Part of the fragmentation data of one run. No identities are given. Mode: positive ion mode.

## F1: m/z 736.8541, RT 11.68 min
158.985 29
226.982 100
336.982 22
362.977 93
422.935 21
430.972 66
431.981 23
498.967 37
499.978 25
566.979 23

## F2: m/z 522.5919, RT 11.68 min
135.023 73
137.078 68
200.984 100
226.981 71
254.319 67
269.975 67
301.252 65
378.238 85
491.368 76
494.492 68

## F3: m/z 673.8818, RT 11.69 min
130.004 27
158.984 53
200.978 53
226.981 100
243.971 16
265.999 40
267.000 19
336.973 23
430.966 27
447.964 21

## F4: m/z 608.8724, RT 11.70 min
130.010 21
158.984 20
200.982 53
226.985 87
266.003 36
336.979 100
362.978 20
402.001 36
404.969 36
430.978 36

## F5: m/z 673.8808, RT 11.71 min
130.006 18
158.984 14
200.981 64
226.984 66
266.002 100
335.035 17
375.987 13
404.977 14
446.954 13
472.972 14

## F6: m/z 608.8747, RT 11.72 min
110.115 15
200.977 55
226.976 36
265.994 28
333.975 18
336.968 100
362.973 33
401.975 18
520.910 18
566.965 17

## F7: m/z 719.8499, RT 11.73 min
158.984 23
200.981 15
226.978 100
242.947 41
243.973 23
325.031 14
362.966 25
469.984 20
673.993 14
716.744 14

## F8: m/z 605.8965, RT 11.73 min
130.002 17
199.008 15
200.976 55
226.977 49
228.984 17
254.753 14
265.992 100
290.247 15
336.968 26
362.970 16

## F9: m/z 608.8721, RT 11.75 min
129.991 11
132.993 11
135.015 12
200.960 100
202.993 10
226.959 42
265.970 29
269.966 12
294.963 10
362.942 16

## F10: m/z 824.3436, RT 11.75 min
226.962 100
294.943 53
313.002 50
351.255 51
354.174 50
430.938 84
469.952 64
488.916 49
568.898 45
675.954 53

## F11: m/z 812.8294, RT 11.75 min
150.133 100
226.957 34
294.946 24
336.934 21
354.241 18
430.930 28
472.915 19
537.941 29
608.915 24
744.905 21

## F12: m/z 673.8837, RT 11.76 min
158.970 29
197.987 16
200.963 39
226.959 74
265.972 100
294.936 19
336.943 39
404.932 15
498.250 19
566.918 15

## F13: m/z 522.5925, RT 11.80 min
150.134 4
159.969 4
216.911 3
272.975 2
298.910 3
336.924 3
482.334 3
520.420 5
520.587 3
522.597 100

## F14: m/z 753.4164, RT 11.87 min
158.963 46
226.950 23
227.954 20
430.909 21
434.885 19
685.429 100
686.437 74
703.455 17
710.391 27
712.383 43

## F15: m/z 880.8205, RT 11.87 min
158.966 22
217.100 100
226.950 72
537.918 32
605.896 50
608.876 63
702.843 22
877.704 47
877.747 27
878.725 31

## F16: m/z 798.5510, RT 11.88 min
136.111 100
158.960 19
226.949 55
362.926 40
430.906 14
436.881 12
454.917 10
469.921 12
470.184 11
719.876 14

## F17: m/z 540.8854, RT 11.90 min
129.988 22
158.961 25
198.950 21
200.948 100
223.005 22
226.951 34
265.973 22
283.275 43
310.941 23
322.126 19

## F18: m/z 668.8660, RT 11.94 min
158.964 43
226.950 100
331.100 17
362.922 73
430.914 51
490.237 21
498.907 27
566.880 37
566.980 19
634.882 20

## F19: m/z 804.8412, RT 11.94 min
158.965 21
226.949 100
294.940 21
362.924 33
392.949 17
401.951 14
430.913 53
498.903 21
566.875 36
770.838 16

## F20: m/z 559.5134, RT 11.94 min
158.962 8
200.940 5
200.967 4
218.087 4
218.920 6
226.949 12
230.928 4
298.914 6
352.898 9
559.513 100

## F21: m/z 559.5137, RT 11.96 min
158.965 7
216.921 13
218.123 4
225.085 4
226.950 8
227.950 4
408.477 4
434.879 4
543.668 4
559.515 100

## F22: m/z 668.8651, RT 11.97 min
158.963 37
226.951 100
227.953 19
249.111 12
294.936 18
362.929 48
430.911 67
432.928 11
498.906 31
566.887 38

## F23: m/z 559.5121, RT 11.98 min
158.962 10
200.953 8
216.924 11
226.952 17
284.889 4
298.929 4
325.166 4
336.938 6
557.970 4
559.515 100

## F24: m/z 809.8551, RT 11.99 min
135.102 32
150.127 100
158.963 29
226.950 55
265.962 31
336.930 26
362.931 23
401.939 55
430.912 41
472.891 19

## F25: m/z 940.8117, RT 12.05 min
200.948 16
226.950 100
364.936 16
430.919 46
465.219 14
498.893 32
634.875 29
702.861 18
838.844 23
840.851 19

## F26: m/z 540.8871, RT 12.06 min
129.990 28
158.962 34
173.077 15
198.975 17
200.951 100
209.118 17
216.925 17
226.954 51
270.956 19
493.531 25

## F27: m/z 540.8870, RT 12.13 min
129.985 30
135.001 18
175.940 17
198.982 16
200.951 100
226.949 35
242.933 20
339.022 17
505.314 18
537.572 15

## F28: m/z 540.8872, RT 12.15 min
129.987 38
130.991 14
135.001 14
158.964 19
197.974 14
200.950 100
226.950 19
270.977 20
302.239 13
539.323 14

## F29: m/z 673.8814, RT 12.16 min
129.987 25
158.958 19
159.964 13
200.951 51
216.920 11
226.950 100
235.001 11
265.961 45
336.923 25
362.924 12

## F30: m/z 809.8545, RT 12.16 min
150.128 100
158.964 36
226.956 26
265.961 30
336.931 41
362.927 31
401.935 63
469.922 21
472.918 28
568.364 21

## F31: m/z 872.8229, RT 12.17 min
158.965 33
203.076 24
226.951 100
362.930 81
363.931 28
430.914 81
498.898 21
566.893 61
634.877 28
702.867 23

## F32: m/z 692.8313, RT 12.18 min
158.962 17
216.924 51
226.953 100
242.931 17
265.969 17
352.909 21
354.883 25
362.924 20
420.893 36
472.910 25

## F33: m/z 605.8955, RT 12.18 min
106.953 25
129.986 38
158.963 39
162.941 16
197.979 16
200.952 98
226.950 66
265.961 100
334.971 18
336.924 41

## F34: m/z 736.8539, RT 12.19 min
158.961 25
226.949 100
259.972 18
362.930 67
363.928 16
418.208 16
430.917 75
431.908 33
498.904 33
702.867 19

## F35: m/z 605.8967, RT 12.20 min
129.986 39
197.973 31
200.952 100
226.953 84
265.964 56
336.929 33
362.941 20
369.198 20
404.917 21
426.227 18

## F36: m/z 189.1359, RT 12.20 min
94.063 17
107.089 17
134.096 100
135.097 33
136.109 15
148.119 16
149.118 17
150.125 12
173.108 19
174.112 18

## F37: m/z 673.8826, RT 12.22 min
197.975 26
200.951 34
226.952 100
227.954 29
235.127 19
265.965 62
336.934 25
430.914 31
515.893 23
671.611 21

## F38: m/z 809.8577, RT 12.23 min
150.125 100
158.965 63
226.952 44
265.966 30
294.944 22
362.922 42
401.938 59
404.910 22
430.916 43
469.933 28

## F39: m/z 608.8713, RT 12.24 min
131.067 17
200.953 100
226.952 56
265.964 37
336.926 60
341.016 15
362.929 16
404.909 19
447.902 21
515.902 15

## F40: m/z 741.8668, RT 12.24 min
200.952 46
226.950 100
265.964 61
294.941 24
333.949 24
336.927 58
362.936 45
401.940 37
404.919 27
430.917 31

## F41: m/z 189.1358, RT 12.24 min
93.074 14
105.052 15
108.097 12
134.098 100
136.058 13
146.095 23
149.123 12
160.110 12
174.128 14
187.097 13

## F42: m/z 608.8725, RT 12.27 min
200.953 46
226.951 29
243.939 19
265.960 38
270.982 33
336.931 100
362.919 14
404.922 37
472.897 20
540.893 14

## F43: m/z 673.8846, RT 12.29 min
129.990 18
200.952 44
226.953 100
242.925 14
265.963 53
277.179 15
311.922 16
336.930 40
362.920 18
474.941 14

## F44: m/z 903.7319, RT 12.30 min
158.965 12
226.952 91
265.966 13
294.940 11
362.927 74
430.918 100
498.907 64
566.893 46
634.882 16
901.736 27

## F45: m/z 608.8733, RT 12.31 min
200.950 78
201.981 20
226.954 37
265.966 57
294.948 22
336.930 100
338.933 19
362.936 23
404.917 55
404.999 23

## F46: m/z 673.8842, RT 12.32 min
129.985 43
158.962 18
200.951 100
226.953 69
265.963 68
294.935 21
336.927 39
366.935 17
571.955 16
671.408 24

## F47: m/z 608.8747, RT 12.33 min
200.953 80
226.956 80
265.965 49
336.931 100
353.268 24
362.924 31
408.141 20
430.912 49
472.910 29
472.953 18

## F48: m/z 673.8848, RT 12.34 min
129.989 25
158.968 25
200.952 48
226.953 100
265.965 98
269.069 22
269.951 24
301.076 22
333.961 37
336.933 54

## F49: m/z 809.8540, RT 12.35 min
150.127 67
151.130 18
226.952 100
265.967 45
362.932 19
401.947 32
430.922 37
465.233 26
469.926 28
498.914 23

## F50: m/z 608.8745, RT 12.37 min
129.987 23
147.038 14
158.960 21
197.974 19
200.953 100
226.954 38
244.923 13
265.962 14
282.306 15
362.930 13

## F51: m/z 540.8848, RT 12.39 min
200.953 100
226.950 52
242.918 13
243.940 13
265.967 18
266.967 13
270.976 13
336.927 54
345.197 13
538.597 12

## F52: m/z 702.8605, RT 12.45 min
158.963 14
226.951 100
227.956 4
294.939 10
362.928 39
430.913 17
498.904 5

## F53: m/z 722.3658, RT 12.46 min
158.961 19
200.950 21
226.952 100
244.918 16
265.978 15
362.923 37
401.914 18
430.910 26
469.937 20
540.897 17

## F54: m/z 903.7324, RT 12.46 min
158.964 13
226.951 40
362.926 59
363.925 11
430.914 100
431.914 22
498.901 45
566.886 37
634.886 18
702.859 17

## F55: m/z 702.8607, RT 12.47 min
158.964 20
226.951 100
227.953 4
294.938 10
362.926 41
363.932 3
430.914 15
431.923 6
498.908 5

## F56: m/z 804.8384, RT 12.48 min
226.951 100
294.940 23
362.927 85
430.917 55
498.895 26
537.922 22
566.897 24
634.873 30
702.870 44
770.843 23

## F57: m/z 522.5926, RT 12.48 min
158.962 6
161.121 4
200.953 9
218.915 4
228.241 4
270.976 4
281.134 5
282.327 4
520.279 5
522.596 100

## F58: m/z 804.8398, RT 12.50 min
158.971 18
226.959 100
294.951 22
362.948 26
430.937 52
498.925 17
566.927 31
634.906 17
702.895 21
770.886 18

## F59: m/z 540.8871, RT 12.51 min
129.992 53
139.043 17
158.972 22
161.064 17
174.950 21
200.962 100
226.966 28
265.983 27
282.328 17
335.220 17

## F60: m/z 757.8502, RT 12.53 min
158.986 19
226.988 100
244.210 18
294.994 20
362.989 39
390.425 18
430.984 31
470.012 21
498.984 20
608.967 22

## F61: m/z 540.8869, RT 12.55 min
130.011 12
135.031 19
158.996 26
174.993 9
200.993 100
226.996 27
253.195 10
266.006 8
378.985 9
538.711 10

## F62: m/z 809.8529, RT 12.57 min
150.156 23
158.993 33
226.992 100
266.010 57
294.989 30
336.989 23
402.013 70
404.989 23
404.998 22
430.994 30

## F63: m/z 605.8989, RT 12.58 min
130.010 46
158.996 21
200.989 100
226.993 94
242.980 42
266.012 70
279.174 19
333.184 22
336.990 52
563.638 23

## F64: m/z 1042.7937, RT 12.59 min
226.987 98
362.990 36
430.985 74
498.984 57
566.985 80
634.992 100
702.982 83
770.988 69
838.977 37
974.968 23

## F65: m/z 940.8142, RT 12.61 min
158.987 27
226.984 100
294.981 29
362.984 20
363.996 20
430.977 29
498.981 26
566.971 25
634.993 18
770.974 17

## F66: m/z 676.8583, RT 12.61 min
200.979 28
226.985 100
336.978 47
362.982 28
402.991 33
404.976 45
430.978 30
472.972 35
498.971 43
540.983 30

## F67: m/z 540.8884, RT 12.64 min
106.963 13
130.010 22
158.985 24
198.000 22
200.977 100
226.980 56
243.976 13
265.997 14
300.109 13
520.634 13

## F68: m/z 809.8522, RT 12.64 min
226.979 100
242.954 24
265.993 24
362.972 52
401.991 31
404.968 40
430.961 31
469.983 28
472.963 33
498.960 22

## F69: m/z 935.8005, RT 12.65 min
218.944 21
226.981 100
294.975 29
336.969 23
362.978 32
430.972 30
498.972 26
549.386 27
699.945 24
702.997 22

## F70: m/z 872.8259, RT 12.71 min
226.968 100
227.975 17
362.957 42
430.952 44
478.354 16
498.947 39
529.022 16
566.924 26
634.918 29
770.910 44

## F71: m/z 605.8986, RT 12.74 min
129.995 15
158.972 27
200.964 87
226.964 82
265.976 100
336.952 15
362.947 23
371.174 14
568.404 14
603.553 17

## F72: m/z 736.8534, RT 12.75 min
158.968 23
226.958 100
265.973 9
294.943 20
362.938 38
430.931 53
498.928 27
566.913 17
664.874 11
702.892 34

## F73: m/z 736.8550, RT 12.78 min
158.968 11
226.953 100
294.945 17
349.270 11
362.932 43
385.248 10
430.923 56
498.919 25
566.905 31
702.879 20

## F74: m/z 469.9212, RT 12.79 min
129.990 100
130.996 16
158.966 39
197.974 33
198.994 15
200.952 20
221.978 15
230.065 17
294.947 13
350.957 16

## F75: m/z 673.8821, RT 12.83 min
129.987 20
200.951 39
226.952 100
242.926 20
265.966 87
336.926 31
362.927 22
401.944 16
430.921 18
515.056 16

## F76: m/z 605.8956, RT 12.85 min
129.993 35
158.964 21
200.954 100
226.952 87
242.927 21
265.805 18
265.962 94
294.945 18
336.928 28
362.925 20

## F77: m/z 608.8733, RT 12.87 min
200.954 52
226.953 100
265.966 60
266.975 18
268.954 25
333.950 25
336.929 87
338.935 18
362.936 24
404.922 26

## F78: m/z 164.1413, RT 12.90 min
91.053 31
120.081 57
121.093 14
133.079 17
134.098 100
135.106 85
136.108 22
146.102 13
148.116 43
149.121 25

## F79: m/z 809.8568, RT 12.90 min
150.129 21
226.952 100
265.967 36
294.948 31
336.936 18
362.933 18
363.932 17
430.928 26
469.945 21
566.903 16

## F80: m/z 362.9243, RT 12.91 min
90.980 21
136.043 7
149.119 7
158.966 100
195.007 8
226.953 19
228.955 8
230.067 13
232.063 12
240.063 7

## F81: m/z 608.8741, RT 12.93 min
200.954 32
226.954 50
265.970 19
268.953 26
336.930 100
362.931 24
401.931 22
404.925 20
430.919 22
498.905 17

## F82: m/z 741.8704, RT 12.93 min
158.965 48
200.955 25
226.954 91
227.959 43
265.966 100
336.931 53
401.940 31
404.916 28
430.919 30
472.906 27

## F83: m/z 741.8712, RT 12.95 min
158.964 43
200.957 21
226.955 100
242.927 22
265.965 76
294.955 32
336.932 38
362.932 41
401.943 41
404.922 57

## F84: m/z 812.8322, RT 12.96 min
150.129 34
200.953 26
226.956 100
242.927 27
430.922 33
446.903 26
469.937 40
472.907 25
540.900 43
608.888 36

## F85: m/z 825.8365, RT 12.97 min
158.962 14
226.955 100
243.943 13
294.940 12
362.929 17
420.894 17
430.927 21
556.870 15
624.877 16
814.940 14

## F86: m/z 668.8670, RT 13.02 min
158.973 24
226.966 100
294.955 9
295.960 9
362.952 42
430.941 60
432.972 9
498.932 11
566.926 25
634.923 14

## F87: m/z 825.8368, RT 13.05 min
158.989 21
226.988 100
362.981 34
430.981 29
470.022 16
556.960 16
624.956 25
692.957 29
741.973 16
770.979 20

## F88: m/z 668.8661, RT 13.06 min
159.005 20
227.009 100
295.020 9
363.020 28
364.025 6
394.979 6
431.026 40
499.029 22
567.039 14
636.056 6

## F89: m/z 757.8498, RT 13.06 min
227.008 100
245.988 14
363.018 19
402.974 14
431.023 41
488.998 22
499.029 19
557.004 24
635.039 15
745.056 19

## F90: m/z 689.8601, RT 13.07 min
159.007 40
227.008 100
266.033 65
337.014 46
352.991 34
363.016 40
420.992 46
541.023 38
556.992 33
567.035 33

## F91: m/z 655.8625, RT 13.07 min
159.001 19
201.003 19
227.009 100
337.007 23
363.025 30
405.015 22
431.019 30
470.046 19
541.033 19
609.029 19

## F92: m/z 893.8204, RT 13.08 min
159.006 39
227.010 100
229.016 17
269.031 17
295.019 19
363.018 22
431.023 22
567.062 25
609.038 23
677.044 18

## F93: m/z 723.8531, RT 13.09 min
159.006 35
227.010 100
295.015 21
363.024 19
431.030 15
473.022 26
473.047 15
499.034 15
567.041 19
609.033 26

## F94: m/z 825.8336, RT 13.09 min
227.014 100
266.036 28
271.045 23
277.002 17
363.024 42
431.025 45
606.071 17
609.041 18
625.013 18
813.051 18

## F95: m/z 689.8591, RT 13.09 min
159.004 56
227.010 100
266.035 42
363.021 44
420.995 76
431.029 56
473.027 44
499.041 44
538.068 30
541.026 32

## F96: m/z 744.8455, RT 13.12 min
226.994 100
336.993 47
362.994 23
404.984 49
430.993 32
472.990 97
473.997 22
540.999 47
566.999 23
702.991 30

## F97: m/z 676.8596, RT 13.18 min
158.962 22
174.931 13
200.951 100
226.951 68
242.923 15
268.938 17
336.927 33
378.908 13
404.918 21
430.921 27

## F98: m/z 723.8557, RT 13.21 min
90.976 25
158.965 26
226.952 100
336.925 22
362.929 54
430.912 36
540.894 47
566.898 37
608.872 36
634.864 25

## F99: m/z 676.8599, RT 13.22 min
158.978 40
200.979 28
226.980 64
242.954 51
336.968 100
362.965 34
404.962 94
472.958 76
540.956 33
566.965 24

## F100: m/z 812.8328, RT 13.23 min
158.985 36
226.977 100
242.950 38
294.970 33
336.968 41
430.972 63
472.962 56
540.958 68
608.943 42
609.961 35

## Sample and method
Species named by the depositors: Scleractinia
Instrument: maXis
Preparation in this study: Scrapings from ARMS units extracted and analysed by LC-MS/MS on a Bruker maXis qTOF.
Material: ARMS unit scrapings
Method: maXis qTOF LC-MS
Setting: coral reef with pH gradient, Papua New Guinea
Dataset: Papua New Guinea pH gradient ARMS
